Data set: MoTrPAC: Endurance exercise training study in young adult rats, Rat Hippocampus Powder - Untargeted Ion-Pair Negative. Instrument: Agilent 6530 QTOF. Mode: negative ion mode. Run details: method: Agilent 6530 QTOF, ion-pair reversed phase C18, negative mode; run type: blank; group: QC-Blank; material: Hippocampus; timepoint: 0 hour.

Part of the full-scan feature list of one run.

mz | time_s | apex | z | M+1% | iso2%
549.026 | 377 | 7.7e2 | - | - | -
596.951 | 377 | 6.6e2 | - | - | -
796.868 | 377 | 5.9e2 | - | - | -
564.975 | 378 | 1.2e3 | - | - | -
458.966 | 378 | 1.1e3 | - | - | -
434.952 | 379 | 1.4e3 | - | - | -
442.969 | 379 | 1.2e3 | - | - | -
818.906 | 379 | 8.2e2 | - | - | -
670.885 | 379 | 7.8e2 | - | - | -
698.935 | 380 | 1.4e3 | - | - | -
374.992 | 380 | 1.1e3 | - | - | -
520.974 | 380 | 1.0e3 | - | - | -
654.886 | 380 | 9.9e2 | - | - | -
502.893 | 380 | 8.9e2 | - | - | -
490.157 | 380 | 8.8e2 | - | - | -
584.981 | 380 | 8.6e2 | - | - | -
717.007 | 380 | 7.5e2 | - | - | -
164.891 | 380 | 7.2e2 | - | - | -
166.892 | 380 | 6.4e2 | - | - | -
507.034 | 380 | 5.7e2 | - | - | -
616.938 | 381 | 1.7e3 | - | - | -
382.984 | 381 | 1.0e3 | - | - | -
650.944 | 381 | 8.3e2 | - | - | -
762.956 | 381 | 8.3e2 | - | - | -
624.949 | 382 | 1.5e3 | - | - | -
698.943 | 382 | 1.4e3 | - | - | -
724.932 | 382 | 1.2e3 | - | - | -
718.906 | 382 | 1.2e3 | - | - | -
594.930 | 382 | 1.0e3 | - | - | -
692.924 | 382 | 8.7e2 | - | - | -
776.900 | 382 | 8.5e2 | - | - | -
258.991 | 382 | 8.5e2 | - | - | -
820.881 | 382 | 7.2e2 | - | - | -
681.965 | 382 | 6.8e2 | - | - | -
810.964 | 382 | 5.7e2 | - | - | -
758.909 | 383 | 1.2e3 | - | - | -
694.893 | 383 | 1.1e3 | - | - | -
545.014 | 383 | 1.1e3 | - | - | -
684.928 | 383 | 9.6e2 | - | - | -
602.972 | 383 | 9.0e2 | - | - | -
